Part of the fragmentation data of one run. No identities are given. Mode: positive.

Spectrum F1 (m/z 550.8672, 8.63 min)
87.0469 (999) 133.0862 (827) 530.3449 (720) 417.2492 (619) 223.0622 (517) 341.1932 (482) 261.1691 (467) 429.2741 (456) 355.0710 (436) 184.8857 (426) 107.0539 (416) 530.8565 (401) 545.3635 (385) 269.0992 (370)

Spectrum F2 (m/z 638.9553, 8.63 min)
117.0928 (999) 429.2742 (999) 175.1365 (812) 313.1993 (721) 371.2443 (700) 291.2148 (680) 447.2925 (659) 234.1774 (624) 184.8907 (618) 615.1095 (611) 283.2659 (597) 545.3603 (597) 310.3326 (548) 115.1403 (527)

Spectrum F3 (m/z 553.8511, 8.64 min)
553.8448 (999) 87.0433 (371) 355.1967 (341) 133.0862 (334) 371.0259 (307) 527.2991 (284) 457.2886 (267) 125.1324 (264) 226.0449 (251) 197.0896 (244) 211.1892 (244) 225.1462 (244) 262.8616 (241) 475.2922 (241)

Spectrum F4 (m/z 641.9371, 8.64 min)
641.9366 (999) 117.0901 (224) 175.1306 (156) 603.4031 (110) 640.4254 (80) 184.8934 (65) 233.1767 (65) 527.2809 (65) 119.0877 (65) 640.2542 (65) 292.2232 (64) 488.3243 (60) 351.8590 (58) 578.9083 (58)

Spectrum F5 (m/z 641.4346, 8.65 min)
641.4344 (999) 117.0904 (101) 175.1351 (44) 291.2150 (42) 99.0819 (35) 157.1221 (34) 115.0784 (33) 310.3117 (32) 313.1980 (32) 216.9207 (30) 564.6723 (30) 578.8322 (29) 119.9593 (28) 509.3150 (28)

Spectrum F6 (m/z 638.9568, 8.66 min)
117.0933 (999) 581.2775 (645) 353.1868 (613) 175.1341 (601) 292.2166 (501) 389.2534 (470) 313.1951 (450) 447.2885 (366) 229.1008 (350) 108.0911 (338) 165.0317 (338) 144.0835 (287) 454.8691 (287) 505.3278 (287)

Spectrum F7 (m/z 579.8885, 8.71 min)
87.0459 (999) 559.3699 (507) 341.1996 (361) 359.1972 (303) 475.2814 (283) 519.2579 (278) 162.0593 (263) 143.0428 (260) 417.2509 (246) 80.9486 (243) 175.0356 (238) 560.3691 (235) 515.3133 (226) 97.0681 (212)

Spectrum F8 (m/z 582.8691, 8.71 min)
582.8682 (999) 559.3623 (328) 559.8623 (246) 87.0460 (138) 558.0507 (100) 530.3309 (88) 117.0940 (80) 538.8384 (75) 109.1042 (72) 139.0740 (72) 558.0161 (69) 580.6276 (68) 381.2958 (65) 274.1648 (62)

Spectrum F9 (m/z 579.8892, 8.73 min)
87.0512 (999) 203.1254 (891) 559.3768 (829) 359.2111 (619) 157.1274 (565) 222.0197 (565) 559.8764 (565) 233.1812 (542) 299.2524 (527) 89.0505 (503) 299.2955 (503) 95.0886 (496) 349.2545 (488) 153.0575 (480)

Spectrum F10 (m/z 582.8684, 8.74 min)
582.8702 (999) 87.0458 (246) 560.3679 (199) 559.8705 (183) 559.3667 (162) 581.2827 (162) 558.0178 (153) 530.3466 (126) 268.8195 (118) 165.1180 (109) 327.3414 (109) 242.8545 (107) 182.1497 (106) 417.2449 (104)

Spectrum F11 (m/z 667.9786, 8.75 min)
622.0309 (999) 117.0919 (901) 175.1339 (837) 371.2389 (510) 233.1763 (394) 313.2015 (355) 255.1576 (350) 389.2516 (296) 621.4158 (278) 177.1170 (276) 487.3310 (227) 200.1128 (219) 118.1030 (216) 107.9735 (193)

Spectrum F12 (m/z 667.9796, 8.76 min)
117.0918 (999) 175.1326 (685) 233.1755 (682) 622.0300 (679) 255.1609 (495) 389.2510 (403) 99.0806 (393) 313.2013 (347) 621.4217 (311) 90.9818 (309) 176.1376 (309) 624.0376 (246) 531.4857 (241) 429.2795 (238)

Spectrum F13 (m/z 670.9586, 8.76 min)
670.9578 (999) 117.0933 (122) 669.4438 (104) 175.1337 (67) 447.2893 (51) 255.1573 (50) 186.1199 (49) 389.2489 (46) 487.3231 (42) 661.4526 (42) 97.1015 (40) 133.0872 (39) 116.0896 (38) 623.0354 (37)

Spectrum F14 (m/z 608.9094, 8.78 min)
588.3799 (999) 87.0456 (706) 117.0934 (477) 310.3128 (477) 311.2948 (401) 115.0766 (376) 533.3386 (347) 261.1693 (330) 281.8511 (313) 184.8946 (305) 178.0945 (297) 588.8852 (297) 175.1304 (293) 300.0645 (293)

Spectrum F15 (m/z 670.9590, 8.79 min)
670.9578 (999) 669.4493 (352) 117.0926 (202) 175.1346 (142) 610.3526 (76) 114.0680 (72) 331.2133 (71) 80.9200 (70) 205.1411 (69) 588.9926 (65) 389.2507 (59) 269.8145 (58) 622.1864 (57) 133.9853 (56)

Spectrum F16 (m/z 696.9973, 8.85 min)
117.0917 (999) 175.1307 (564) 545.3605 (303) 242.8466 (240) 694.4551 (227) 693.4554 (216) 353.6956 (176) 447.2867 (174) 511.9464 (172) 307.1153 (153) 407.2872 (153) 679.0108 (151) 224.9998 (146) 226.2180 (144)

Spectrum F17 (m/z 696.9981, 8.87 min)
117.0917 (999) 175.1348 (743) 233.1705 (679) 389.2434 (412) 186.1213 (299) 313.1975 (282) 429.2794 (271) 487.3234 (246) 255.1569 (230) 331.2100 (226) 447.2938 (213) 603.4084 (213) 87.0443 (209) 505.3395 (199)

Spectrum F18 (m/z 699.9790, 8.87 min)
699.9788 (999) 117.0915 (140) 698.4597 (74) 233.1743 (61) 215.1436 (48) 175.1333 (42) 505.3328 (36) 389.2579 (34) 157.1020 (32) 186.1281 (30) 291.2203 (29) 313.2015 (29) 445.2884 (29) 311.2930 (28)

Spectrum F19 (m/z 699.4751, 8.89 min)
699.4758 (999) 117.0904 (87) 175.1305 (75) 186.1232 (43) 679.4544 (42) 621.4219 (40) 118.0940 (38) 233.1754 (36) 563.3630 (34) 429.2805 (32) 389.2551 (32) 390.2550 (29) 640.4050 (29) 140.0766 (28)

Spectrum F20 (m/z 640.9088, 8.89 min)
640.9109 (999) 87.0452 (190) 617.9050 (178) 617.4058 (150) 618.3991 (68) 261.1674 (63) 203.1283 (55) 588.3770 (51) 611.9039 (47) 631.3969 (43) 341.1930 (36) 534.3292 (36) 175.1388 (34) 591.3743 (34)

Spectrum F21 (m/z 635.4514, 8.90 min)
87.0457 (999) 145.0850 (302) 533.3246 (268) 591.3682 (228) 457.2715 (217) 117.0919 (212) 417.2430 (208) 203.1299 (205) 633.1418 (186) 341.1917 (172) 261.1688 (168) 475.2892 (155) 589.3674 (140) 157.1368 (139)

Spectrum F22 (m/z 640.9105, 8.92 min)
640.9085 (999) 87.0454 (257) 617.9042 (227) 617.4020 (224) 417.2449 (158) 310.3114 (120) 145.0824 (91) 618.4176 (90) 369.3964 (86) 254.1301 (85) 133.0959 (74) 539.8668 (74) 638.0477 (74) 409.2583 (72)

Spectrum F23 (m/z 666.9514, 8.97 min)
87.0456 (999) 646.4229 (961) 622.0281 (915) 646.9340 (543) 417.2454 (443) 145.0879 (416) 203.1285 (405) 184.8899 (367) 117.0913 (332) 157.1195 (313) 88.0484 (302) 261.1685 (302) 475.2880 (300) 617.4006 (292)

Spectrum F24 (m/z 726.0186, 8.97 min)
117.0925 (999) 175.1333 (969) 233.1756 (489) 429.2802 (402) 186.1247 (371) 115.0749 (262) 291.2171 (259) 389.2490 (246) 215.1447 (217) 545.3608 (212) 255.1552 (182) 563.3842 (174) 313.2009 (148) 390.2493 (146)

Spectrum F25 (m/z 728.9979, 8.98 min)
728.9979 (999) 175.1326 (155) 727.4866 (88) 117.0918 (80) 233.1742 (59) 157.1020 (50) 313.1960 (49) 487.3158 (41) 389.2503 (39) 137.1395 (30) 177.1456 (29) 371.2325 (28) 97.0092 (27) 99.0877 (27)

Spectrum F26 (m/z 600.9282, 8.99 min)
157.1245 (999) 97.1012 (919) 82.9476 (799) 557.3970 (729) 184.8879 (699) 191.0306 (699) 598.8990 (699) 158.1269 (669) 599.3983 (669) 127.1551 (659) 161.0584 (659) 162.9078 (649) 204.0714 (649) 255.1548 (649)

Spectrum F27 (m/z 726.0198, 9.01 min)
117.0910 (999) 175.1341 (757) 233.1752 (470) 447.2933 (350) 371.2490 (337) 445.2855 (320) 87.0445 (305) 255.1541 (305) 176.1377 (290) 291.2183 (277) 621.4100 (262) 215.1442 (260) 118.0968 (257) 115.0770 (250)

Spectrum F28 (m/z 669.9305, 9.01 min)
669.9303 (999) 87.0462 (241) 622.0294 (220) 646.4248 (167) 647.4218 (129) 646.9341 (110) 200.1178 (94) 417.2432 (84) 203.1305 (74) 184.8890 (63) 588.3784 (61) 341.1900 (60) 534.3199 (57) 359.2008 (54)

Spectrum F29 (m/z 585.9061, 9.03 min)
117.0922 (999) 565.3735 (939) 157.1224 (894) 115.0784 (774) 429.2929 (766) 184.8843 (639) 567.3752 (639) 99.0809 (601) 558.0184 (579) 559.8716 (533) 565.8715 (533) 97.0718 (526) 567.8600 (511) 372.2428 (503)

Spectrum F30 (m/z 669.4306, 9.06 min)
669.4260 (999) 622.0268 (457) 87.0461 (181) 457.2856 (134) 473.2705 (111) 667.4957 (105) 667.4545 (102) 203.1290 (100) 300.9882 (99) 393.9585 (99) 361.1645 (97) 369.9709 (97) 482.3128 (97) 661.4183 (97)

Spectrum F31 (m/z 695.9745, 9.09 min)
87.0464 (999) 675.4537 (560) 675.9549 (470) 261.1707 (461) 175.1325 (372) 399.2372 (318) 203.1286 (306) 117.0914 (275) 341.1967 (254) 115.0784 (221) 200.1131 (215) 417.2447 (202) 145.0909 (194) 676.4498 (178)

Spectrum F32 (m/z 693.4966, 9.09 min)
87.0456 (999) 203.1270 (689) 341.1908 (354) 233.1760 (339) 475.2882 (263) 691.4534 (261) 115.0778 (210) 261.1712 (201) 418.2419 (183) 175.1346 (170) 400.2384 (169) 649.4153 (155) 99.0803 (154) 117.0906 (154)

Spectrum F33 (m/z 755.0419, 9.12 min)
117.0920 (999) 175.1351 (921) 186.1269 (659) 233.1749 (546) 313.1965 (500) 291.2142 (415) 255.1564 (402) 447.2965 (387) 429.2839 (297) 331.2165 (290) 661.4503 (286) 371.2437 (264) 487.3281 (256) 184.8855 (234)

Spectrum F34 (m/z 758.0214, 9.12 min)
758.0211 (999) 756.5071 (189) 175.1333 (125) 117.0929 (124) 233.1767 (105) 186.1265 (100) 234.1777 (84) 157.1039 (61) 255.1489 (58) 331.2044 (57) 679.4598 (52) 506.3351 (49) 313.1967 (46) 505.3482 (40)

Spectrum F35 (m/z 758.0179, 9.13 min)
758.0190 (999) 756.5034 (214) 117.0911 (130) 175.1346 (62) 505.3360 (57) 115.0774 (47) 313.1920 (38) 215.1427 (35) 371.2386 (35) 233.1740 (35) 563.3725 (34) 314.2030 (32) 447.2962 (32) 183.1083 (31)

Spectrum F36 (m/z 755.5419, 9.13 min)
117.0930 (999) 175.1333 (995) 186.1247 (793) 118.0977 (630) 371.2404 (614) 233.1783 (575) 291.2170 (548) 115.0755 (470) 313.1984 (439) 157.1001 (408) 505.3351 (404) 679.4634 (350) 563.3711 (342) 680.4586 (342)

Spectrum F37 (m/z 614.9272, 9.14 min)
157.1224 (999) 594.8928 (528) 233.1745 (484) 337.1043 (444) 612.3900 (444) 107.9699 (400) 284.2574 (400) 81.0808 (386) 565.3901 (373) 303.8289 (355) 354.2345 (346) 294.9412 (329) 611.3918 (324) 612.4893 (324)

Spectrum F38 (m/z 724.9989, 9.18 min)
87.0473 (999) 261.1706 (641) 203.1288 (514) 704.9738 (340) 204.1318 (316) 341.1906 (255) 233.1757 (232) 117.0943 (222) 145.0856 (217) 704.4761 (201) 115.0760 (185) 705.4704 (182) 515.3257 (171) 631.4148 (157)

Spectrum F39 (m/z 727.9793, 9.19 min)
727.9797 (999) 203.1318 (142) 704.4725 (127) 87.0473 (115) 704.9743 (108) 341.1920 (70) 319.2159 (55) 88.0484 (53) 261.1669 (49) 229.1447 (47) 200.1168 (46) 417.2484 (41) 475.2954 (41) 117.0904 (40)

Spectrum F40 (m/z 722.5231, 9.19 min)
87.0465 (999) 203.1286 (574) 175.1344 (467) 261.1729 (360) 117.0951 (312) 233.1782 (276) 707.4548 (258) 255.1539 (225) 475.2907 (215) 88.0492 (207) 417.2510 (207) 720.4552 (195) 145.0855 (180) 200.1255 (147)

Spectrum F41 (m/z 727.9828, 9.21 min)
727.9856 (999) 203.1286 (173) 87.0476 (166) 704.4790 (165) 704.9781 (118) 88.0509 (84) 705.4796 (83) 417.2521 (79) 359.2048 (73) 200.1243 (70) 591.3799 (66) 145.0915 (62) 429.2832 (62) 255.1659 (55)

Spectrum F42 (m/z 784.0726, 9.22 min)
175.1356 (999) 117.0942 (761) 313.2017 (421) 255.1584 (362) 371.2405 (352) 186.1296 (345) 233.1791 (335) 215.1485 (298) 737.5027 (295) 195.0055 (292) 309.2351 (265) 115.0785 (216) 195.1577 (201) 291.2192 (198)

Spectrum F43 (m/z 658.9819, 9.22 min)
157.1250 (999) 99.0829 (803) 429.2958 (771) 175.1353 (651) 117.0922 (607) 653.8511 (550) 516.2909 (512) 162.0488 (430) 313.1948 (430) 215.1688 (424) 255.1587 (424) 495.2928 (424) 517.2490 (424) 115.0813 (417)

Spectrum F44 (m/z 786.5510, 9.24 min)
786.5525 (999) 117.0929 (155) 195.0071 (115) 175.1342 (106) 331.2129 (93) 389.2602 (66) 447.3000 (64) 233.1775 (61) 291.2205 (48) 215.1469 (46) 563.3721 (43) 372.2536 (42) 677.4545 (40) 429.2768 (40)

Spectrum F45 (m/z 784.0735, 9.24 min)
175.1353 (999) 117.0930 (927) 233.1783 (442) 186.1239 (311) 157.1073 (308) 291.2203 (284) 505.3731 (228) 563.3957 (205) 447.2969 (184) 99.0813 (178) 135.1031 (161) 594.5607 (158) 195.0080 (151) 284.8223 (143)

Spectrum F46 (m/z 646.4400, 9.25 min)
646.4348 (999) 623.4287 (224) 157.1269 (189) 87.0479 (125) 82.9508 (80) 168.1044 (80) 490.2538 (80) 356.2110 (75) 353.2323 (72) 117.0932 (71) 591.3879 (71) 176.1418 (67) 331.2165 (67) 487.3244 (64)

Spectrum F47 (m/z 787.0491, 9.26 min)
787.0504 (999) 117.0939 (123) 785.5404 (117) 186.1257 (105) 195.0056 (85) 175.1337 (76) 313.2003 (72) 756.9928 (50) 118.1020 (45) 291.2184 (44) 593.5615 (44) 293.2028 (40) 447.3041 (40) 371.2449 (40)

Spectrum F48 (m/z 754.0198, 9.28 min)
87.0469 (999) 203.1293 (851) 175.1325 (395) 261.1718 (360) 145.0866 (301) 200.1218 (285) 341.1999 (271) 733.4907 (267) 418.2543 (258) 399.2367 (235) 734.4838 (235) 319.2174 (233) 457.2828 (221) 101.1016 (217)

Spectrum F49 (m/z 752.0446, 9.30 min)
87.0476 (999) 203.1335 (262) 117.0923 (249) 534.3311 (227) 175.1357 (213) 708.4646 (179) 200.1263 (174) 649.4102 (164) 88.0500 (147) 417.2469 (146) 261.1730 (141) 418.2551 (138) 204.1320 (132) 319.2137 (125)

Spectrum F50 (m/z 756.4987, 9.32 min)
756.4965 (999) 87.0463 (221) 733.5006 (101) 733.9968 (78) 531.3410 (73) 145.0871 (68) 203.1299 (68) 417.2361 (55) 649.4118 (45) 675.4478 (45) 229.1443 (44) 533.3367 (42) 286.1537 (39) 475.2988 (39)

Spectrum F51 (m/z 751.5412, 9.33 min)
203.1289 (999) 87.0462 (645) 649.4163 (509) 341.1904 (412) 749.4835 (287) 159.1387 (276) 319.2114 (276) 87.0643 (270) 483.3106 (241) 108.0855 (236) 175.1313 (230) 261.1676 (220) 145.0859 (212) 282.8210 (195)

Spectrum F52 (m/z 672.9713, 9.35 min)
117.0941 (999) 157.1235 (941) 670.4262 (763) 115.0768 (622) 669.4251 (617) 652.4348 (518) 669.9308 (476) 99.0920 (466) 295.1857 (429) 97.0682 (398) 146.8601 (382) 198.8622 (371) 654.4340 (366) 369.7720 (361)

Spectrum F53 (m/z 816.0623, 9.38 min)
816.0626 (999) 175.1340 (164) 814.5447 (141) 117.0921 (119) 233.1742 (85) 115.0759 (82) 186.1231 (82) 812.6016 (65) 389.2536 (60) 786.0130 (59) 505.3573 (58) 313.1990 (57) 117.0747 (55) 802.2927 (51)

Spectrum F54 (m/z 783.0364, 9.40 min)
87.0464 (999) 203.1288 (758) 261.1686 (516) 417.2443 (400) 319.2133 (334) 117.0911 (295) 533.3257 (257) 200.1230 (256) 763.0168 (241) 762.5121 (237) 157.1198 (215) 258.1640 (197) 233.1796 (192) 359.2105 (190)

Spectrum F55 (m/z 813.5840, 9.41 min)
117.0921 (999) 233.1730 (489) 175.1330 (426) 186.1241 (341) 795.5436 (339) 99.0827 (334) 313.2026 (334) 115.0758 (296) 505.3408 (268) 291.2167 (237) 679.4609 (227) 371.2346 (217) 231.2001 (196) 284.1015 (194)

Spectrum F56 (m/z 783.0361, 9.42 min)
87.0459 (999) 203.1263 (625) 200.1222 (326) 145.0861 (243) 341.1966 (243) 417.2501 (228) 229.1394 (227) 117.0895 (217) 533.3318 (213) 763.0124 (204) 233.1757 (167) 261.1724 (159) 175.1337 (154) 255.1560 (148)

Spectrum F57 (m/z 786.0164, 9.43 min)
786.0148 (999) 87.0457 (286) 762.5095 (179) 763.0215 (103) 115.0757 (98) 261.1665 (96) 229.1343 (89) 707.4551 (84) 359.2067 (78) 145.0871 (78) 417.2473 (72) 763.5125 (71) 287.1791 (70) 195.0044 (69)

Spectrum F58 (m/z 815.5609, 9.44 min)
815.5563 (999) 117.0909 (210) 785.5195 (157) 175.1339 (141) 563.3620 (123) 389.2489 (111) 190.9048 (108) 786.4879 (107) 563.3964 (104) 159.1422 (95) 473.2141 (88) 525.3530 (88) 99.0821 (86) 251.1891 (86)

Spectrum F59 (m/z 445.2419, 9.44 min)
445.2407 (999) 399.2350 (544) 443.3296 (372) 443.2934 (203) 184.8881 (199) 80.9522 (146) 163.0100 (137) 401.2380 (130) 200.0622 (126) 183.0926 (115) 217.1007 (109) 286.8053 (109) 333.0342 (109) 162.9082 (107)

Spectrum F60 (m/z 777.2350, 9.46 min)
355.0706 (999) 299.0625 (538) 429.0867 (399) 225.0441 (384) 223.0639 (362) 359.0295 (318) 356.0694 (289) 360.0290 (286) 371.1005 (283) 285.0085 (253) 167.0565 (250) 430.0905 (231) 281.0532 (225) 300.0593 (176)

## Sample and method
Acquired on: maxis
Preparation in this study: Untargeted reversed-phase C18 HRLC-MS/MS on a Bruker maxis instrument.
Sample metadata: run type: medium control; medium: CA-MHB
Dataset: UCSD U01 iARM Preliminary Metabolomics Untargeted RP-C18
